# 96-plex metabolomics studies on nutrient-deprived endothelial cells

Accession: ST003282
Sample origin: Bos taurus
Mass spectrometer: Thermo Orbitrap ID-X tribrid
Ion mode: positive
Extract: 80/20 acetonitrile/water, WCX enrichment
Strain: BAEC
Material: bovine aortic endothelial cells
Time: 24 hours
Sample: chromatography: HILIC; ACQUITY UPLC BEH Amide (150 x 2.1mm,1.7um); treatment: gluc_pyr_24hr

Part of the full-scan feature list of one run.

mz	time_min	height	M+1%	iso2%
210.232	9.47	1.6e6	-	-
210.234	9.47	1.6e6	-	-
210.229	9.47	1.4e6	-	-
210.217	9.47	9.9e5	-	-
211.235	9.54	1.1e6	-	-
215.252	9.57	3.8e6	-	-
209.196	9.69	1.0e6	-	-
215.251	9.76	1.9e6	-	-
208.192	9.76	1.4e6	-	-
212.116	9.78	1.0e6	-	-
294.235	9.88	1.0e6	-	-
297.242	9.88	9.7e5	24	5
208.192	9.90	6.1e6	24	11
215.265	9.90	1.1e6	9	2
216.272	9.94	1.5e6	12	-
294.235	9.94	1.0e6	21	37
209.198	9.97	4.3e6	-	-
215.266	9.97	1.5e6	7	9
212.116	9.97	1.1e6	9	-
242.284	10.02	6.3e6	-	-
243.288	10.05	1.1e6	-	-
209.198	10.51	6.0e6	17	1
235.239	10.53	1.6e6	-	-
209.197	10.54	1.1e6	-	-
241.201	10.58	1.1e6	-	-
210.129	10.59	1.8e6	-	-
210.205	10.59	1.5e6	-	-
240.195	10.60	1.0e6	-	-
302.281	10.63	1.0e6	-	-
238.243	10.63	3.2e6	-	-
239.246	10.63	3.0e6	-	-
235.227	10.63	1.3e6	-	-
241.261	10.68	4.0e6	-	-
239.252	10.68	2.7e6	-	-
243.277	10.68	2.1e6	-	-
239.249	10.68	1.2e6	-	-
242.265	10.68	1.2e6	-	-
243.272	10.71	5.2e6	-	-
241.259	10.74	6.7e6	9	-
245.284	10.74	5.3e6	-	-
242.268	10.74	1.6e6	-	-
244.277	10.74	1.4e6	6	-
215.223	10.74	7.5e6	-	-
210.192	10.74	1.3e6	-	-
212.206	10.74	1.0e6	-	-
243.271	10.76	5.6e6	28	26
244.280	10.76	4.4e6	-	-
245.286	10.76	1.9e6	-	-
240.255	10.76	1.6e6	-	-
211.211	10.77	1.6e6	7	52
216.227	10.77	1.3e6	-	-
211.199	10.77	1.2e6	7	-
213.227	10.77	1.2e6	-	-
212.205	10.77	1.1e6	-	-
211.202	10.77	1.0e6	-	-
212.220	10.80	1.2e6	-	-
242.214	10.92	1.2e6	-	-
210.231	10.93	1.0e7	-	-
214.237	10.95	5.7e6	-	-
212.242	10.98	5.2e7	-	-
212.249	10.98	3.8e7	-	-
215.261	10.98	3.8e7	3	-
214.254	10.98	1.0e7	-	-
218.272	10.98	2.7e6	-	-
211.238	11.00	3.3e7	-	-
211.236	11.00	3.3e7	-	-
213.248	11.00	2.4e7	3	7
211.217	11.00	2.3e7	-	-
210.234	11.00	2.3e7	-	-
209.223	11.00	1.6e7	10	13
214.236	11.00	1.4e7	13	-
213.241	11.00	9.2e6	-	-
212.243	11.03	5.7e7	-	-
212.250	11.03	3.8e7	-	-
212.245	11.03	3.1e7	-	-
210.230	11.03	2.0e7	6	11
219.284	11.03	2.8e6	-	-
216.260	11.03	1.5e6	-	-
216.270	11.03	1.1e6	-	-
214.245	11.03	1.0e6	-	-
215.261	11.06	2.7e7	3	10
209.224	11.06	1.5e7	-	-
209.226	11.06	1.0e7	-	-
218.281	11.08	3.9e7	11	-
217.275	11.08	6.7e6	24	25
216.269	11.08	1.9e6	-	-
212.235	11.08	1.5e6	-	-
217.282	11.08	1.2e6	-	-
218.273	11.10	1.9e7	9	-
214.256	11.10	3.9e6	6	-
217.267	11.10	2.7e6	-	-
242.161	11.13	3.2e7	-	-
244.287	11.17	6.4e6	7	-
243.165	11.17	4.2e6	5	-
241.277	11.19	7.7e6	-	-
241.269	11.19	7.4e6	7	3
241.271	11.19	4.5e6	11	6
240.262	11.19	3.9e6	8	13
242.275	11.19	3.3e6	8	-
218.281	11.19	1.0e7	-	-
218.274	11.19	3.7e6	-	-
238.250	11.20	5.6e6	22	5
239.259	11.20	5.3e6	-	-
237.244	11.20	4.6e6	9	11
237.246	11.20	4.3e6	10	29
238.252	11.20	3.6e6	13	8
244.259	11.20	1.2e6	-	-
211.239	11.20	1.9e6	-	-
241.241	11.22	2.3e6	6	-
238.222	11.22	1.5e6	8	6
212.250	11.34	1.2e6	-	-
211.238	11.34	1.1e6	-	-
244.287	11.36	2.2e6	-	-
237.246	11.39	1.9e6	-	-
219.253	11.39	9.8e5	-	-
257.327	11.40	1.9e6	29	-
241.272	11.41	2.0e6	-	-
238.278	11.41	2.0e6	-	-
235.181	11.41	1.3e6	7	12
253.311	11.42	1.2e6	-	-
219.209	11.44	2.0e6	-	-
260.063	11.45	2.2e6	-	-
239.282	11.46	2.4e6	12	-
235.260	11.46	2.0e6	-	-
235.183	11.46	1.3e6	-	-
215.223	11.46	1.4e6	-	-
254.317	11.47	2.8e6	-	-
257.327	11.47	2.0e6	23	6
259.263	11.47	1.7e6	-	-
256.329	11.47	1.6e6	-	-
242.284	11.49	6.1e6	-	-
237.272	11.49	3.0e6	-	-
236.266	11.49	2.7e6	-	-
236.268	11.49	2.7e6	-	-
235.262	11.49	2.2e6	11	2
257.241	11.50	1.4e6	16	-
257.251	11.50	1.3e6	9	-
258.257	11.50	1.3e6	-	-
259.339	11.50	1.2e6	-	-
238.278	11.52	5.4e6	-	-
239.282	11.52	3.4e6	-	-
237.275	11.52	2.5e6	-	-
236.190	11.52	1.4e6	-	-
237.287	11.52	1.1e6	-	-
257.252	11.53	9.9e5	-	-
239.203	11.54	1.8e6	-	-
240.207	11.54	1.6e6	11	10
241.213	11.54	1.3e6	12	-
218.234	12.49	2.2e6	42	-
215.697	12.62	1.3e6	13	-
218.234	12.65	5.9e6	40	-
280.269	12.65	1.5e6	-	-
279.266	12.65	1.5e6	-	-
258.271	12.72	5.1e6	-	-
257.768	12.72	4.8e6	-	-
258.773	12.72	4.5e6	13	-
257.265	12.72	3.8e6	-	-
256.762	12.72	1.8e6	-	-
282.276	12.81	9.9e5	-	-
258.706	12.85	1.7e6	23	-
253.810	12.88	2.8e7	7	-
254.312	12.88	2.0e7	1	-
253.307	12.88	2.0e7	-	-
252.804	12.88	4.6e6	-	-
252.301	12.88	1.7e6	-	-
211.228	12.91	2.2e6	-	-
211.230	12.91	2.1e6	-	-
213.246	12.91	1.4e6	-	-
211.233	12.91	1.1e6	-	-
210.212	12.91	9.9e5	-	-
257.218	12.91	1.3e6	17	-
255.206	12.91	1.1e6	28	-
258.726	12.91	1.1e6	20	-
280.234	12.94	1.8e6	13	17
281.240	12.94	1.5e6	-	-
279.228	12.94	1.5e6	-	-
282.247	12.94	1.4e6	13	16
281.243	12.94	1.3e6	8	39
279.231	12.94	1.1e6	10	21
259.302	12.98	7.0e6	44	-
260.303	12.98	5.2e6	-	-
260.308	12.98	4.6e6	-	-
256.278	12.98	4.0e6	21	-
258.799	12.98	3.3e6	-	-
253.262	12.98	3.0e6	27	-
258.296	12.98	1.7e6	14	-
259.288	12.98	1.6e6	16	-
254.268	12.98	1.6e6	26	-
249.768	13.01	2.3e6	14	-
251.789	13.01	1.2e6	22	-
254.248	13.03	1.1e6	17	-
255.270	13.06	3.4e6	27	-
255.268	13.06	1.8e6	51	-
283.276	13.06	4.5e6	18	4
257.287	13.08	4.3e6	30	-
258.287	13.08	2.5e6	4	6
255.274	13.08	2.0e6	40	-
259.293	13.08	1.9e6	26	-
253.771	13.08	1.3e6	32	-
286.195	13.10	1.6e6	-	-
286.200	13.10	1.1e6	-	-
255.245	13.15	1.5e6	-	-
254.297	13.17	1.8e6	28	-
249.769	13.18	2.4e6	31	-
252.787	13.18	1.9e6	29	-
251.788	13.18	1.5e6	23	-
249.771	13.18	1.5e6	20	-
250.772	13.18	1.2e6	16	-
250.778	13.18	1.0e6	-	-
251.778	13.18	1.0e6	18	-
254.794	13.18	1.0e6	30	-
253.791	13.18	1.0e6	23	-
254.248	13.20	1.4e6	-	-
282.219	13.24	1.2e7	31	-
283.276	13.24	1.4e6	-	-
284.218	13.24	1.2e6	19	-
254.803	13.31	1.0e6	28	-
285.189	13.34	1.3e6	-	-
258.200	13.37	3.6e6	-	-
258.204	13.37	2.9e6	28	-
254.248	13.37	2.9e6	-	-
259.709	13.37	2.7e6	4	-
255.245	13.37	2.6e6	21	2
258.273	13.37	1.5e6	17	7
286.699	13.37	6.9e6	-	-
284.679	13.37	6.6e6	27	-
286.188	13.37	4.6e6	-	-
283.276	13.39	5.1e6	-	-
229.145	16.05	1.0e6	-	-
232.189	16.15	1.5e6	-	-
232.302	16.36	4.7e6	-	-
234.295	16.39	1.7e6	-	-
232.313	16.46	1.0e7	-	-
232.302	16.46	4.8e6	-	-
298.288	16.47	3.0e6	-	-
297.331	16.47	1.6e6	-	-
297.285	16.47	1.4e6	-	-
295.318	16.47	1.3e6	-	-
299.340	16.47	1.3e6	20	-
231.297	16.48	2.2e6	-	-
230.283	16.48	1.8e6	-	-
228.274	16.48	1.1e6	-	-
294.340	16.49	1.9e6	24	-
296.324	16.49	1.2e6	-	-
298.337	16.49	9.7e5	-	-
298.353	16.55	3.3e6	-	-
294.332	16.55	3.3e6	31	-
298.352	16.55	2.0e6	-	-
296.345	16.57	3.2e6	-	-
295.338	16.57	1.2e6	-	-
297.350	16.60	2.9e7	-	-
298.354	16.62	4.2e6	30	5
296.344	16.62	3.2e6	-	-
296.342	16.62	2.0e6	-	-
296.346	16.70	2.0e6	-	-
254.983	17.08	4.8e6	5	-
303.401	17.46	1.2e6	-	-
295.411	17.80	1.1e6	-	-
295.411	17.87	2.0e6	-	-
300.247	18.00	1.4e6	-	-
298.250	18.06	5.3e6	7	3
299.256	18.06	1.9e6	10	39
297.253	18.06	1.2e6	-	-
292.404	18.06	1.1e6	-	-
293.239	18.08	1.1e6	-	-
293.410	18.08	1.0e6	-	-
293.399	18.08	1.0e6	-	-
295.413	18.13	6.0e6	-	-
292.404	18.13	1.8e6	-	-
292.378	18.16	1.0e7	5	-
294.405	18.19	2.3e6	-	-
293.399	18.24	1.4e6	-	-
294.420	18.24	1.1e6	-	-
293.410	18.29	1.9e6	-	-
294.415	18.32	3.3e6	-	-
294.405	18.32	2.8e6	-	-
292.401	18.32	1.7e6	-	-
294.417	18.32	1.1e6	-	-
295.412	18.34	1.2e7	10	1
293.401	18.34	1.1e6	-	-
296.416	18.37	1.3e6	-	-
294.406	18.45	2.6e6	-	-
295.413	18.58	2.2e6	-	-
253.214	18.71	1.3e6	-	-
255.227	18.72	1.1e6	-	-
255.227	18.76	1.1e6	-	-
252.292	18.90	1.7e6	-	-
257.323	18.90	1.1e6	-	-
254.304	18.92	3.0e6	11	-
248.266	18.96	1.3e6	-	-
248.266	19.01	1.8e6	5	-
249.270	19.01	1.0e6	-	-
260.354	19.01	1.3e6	-	-
260.342	19.06	1.8e6	-	-
261.357	19.17	1.3e6	-	-
258.348	19.19	1.2e6	-	-
260.353	19.24	1.2e7	14	-
260.342	19.24	1.1e7	11	-
258.324	19.24	2.3e6	9	-
261.345	19.25	1.3e6	-	-
250.273	19.27	2.0e6	22	1
247.339	19.38	2.2e6	17	2
247.341	19.38	9.8e5	29	4
256.216	19.45	1.7e6	-	-
256.224	19.46	3.6e6	7	4
253.206	19.48	3.7e6	-	-
252.215	19.48	3.4e6	-	-
255.243	19.48	3.1e6	-	-
254.231	19.48	2.8e6	-	-
249.200	19.48	2.7e6	-	-
251.200	19.48	2.5e6	24	74
250.209	19.48	2.5e6	-	-
253.216	19.48	2.5e6	-	-
254.209	19.48	2.5e6	-	-
253.224	19.48	2.4e6	-	-
252.200	19.48	2.4e6	-	-
249.202	19.48	2.4e6	-	-
250.212	19.48	2.3e6	-	-
250.206	19.48	2.3e6	-	-
249.173	19.48	1.3e6	-	-
252.192	19.48	1.2e6	11	-
255.218	19.48	3.2e6	-	-
251.197	19.48	3.0e6	-	-
251.191	19.48	2.8e6	-	-
251.209	19.48	2.8e6	-	-
252.224	19.48	2.8e6	-	-
253.230	19.48	2.7e6	-	-
252.203	19.48	2.6e6	-	-
256.235	19.48	2.5e6	-	-
251.212	19.48	2.5e6	-	-
251.215	19.48	2.4e6	-	-
255.231	19.48	2.3e6	-	-
257.241	19.48	2.3e6	6	-
251.218	19.48	2.3e6	-	-
251.194	19.48	2.2e6	-	-
252.221	19.48	2.2e6	-	-
253.219	19.48	2.2e6	-	-
252.197	19.48	2.1e6	6	5
254.228	19.48	2.1e6	-	-
252.218	19.48	2.1e6	-	-
257.237	19.48	2.0e6	9	-
252.213	19.48	2.0e6	-	-
255.213	19.48	1.9e6	-	-
252.194	19.48	1.9e6	7	5
251.206	19.48	1.9e6	-	-
257.244	19.48	1.8e6	9	-
255.224	19.48	1.7e6	-	-
254.234	19.48	1.7e6	-	-
254.222	19.48	1.6e6	-	-
257.255	19.48	1.5e6	-	-
256.227	19.48	1.4e6	-	-
256.249	19.48	1.1e6	-	-
253.203	19.50	3.7e6	3	28
249.197	19.50	3.2e6	-	-
250.203	19.50	2.9e6	-	-
250.190	19.50	2.6e6	-	-
249.205	19.50	2.6e6	-	-
250.193	19.50	2.5e6	-	-
253.227	19.50	2.4e6	-	-
254.215	19.50	2.3e6	-	-
255.237	19.50	2.3e6	-	-
255.240	19.50	2.3e6	-	-
250.200	19.50	2.3e6	-	-
254.207	19.50	2.2e6	-	-
250.187	19.50	2.1e6	-	-
253.209	19.50	2.0e6	-	-
250.197	19.50	2.0e6	-	-
249.194	19.50	1.9e6	-	-
255.228	19.50	1.9e6	29	92
252.210	19.50	1.9e6	-	-
249.191	19.50	1.6e6	-	-
249.181	19.50	1.5e6	9	-
254.236	19.50	1.5e6	-	-
254.212	19.50	1.5e6	-	-
256.222	19.50	3.9e6	6	-
255.220	19.50	2.8e6	-	-
256.246	19.50	2.7e6	-	-
256.240	19.50	2.2e6	-	-
256.243	19.50	2.1e6	-	-
256.237	19.50	2.1e6	-	-
251.203	19.50	2.0e6	-	-
257.247	19.50	1.9e6	9	-
257.252	19.50	1.9e6	8	-
254.225	19.50	1.8e6	-	-
257.231	19.50	1.5e6	20	-
253.222	19.51	2.5e6	-	-
255.234	19.51	2.4e6	-	-
250.185	19.51	1.7e6	-	-
255.224	19.51	1.6e6	-	-
254.218	19.51	1.0e6	-	-
255.215	19.52	1.9e6	-	-
257.249	19.52	1.4e6	15	-
249.184	19.53	2.8e6	-	-
249.178	19.53	1.4e6	-	-
252.300	19.57	1.0e6	-	-
251.294	19.62	1.3e6	-	-
252.299	19.67	3.0e6	-	-
253.304	19.67	3.0e6	-	-
252.298	19.67	1.5e6	-	-
253.304	19.71	3.9e6	17	1
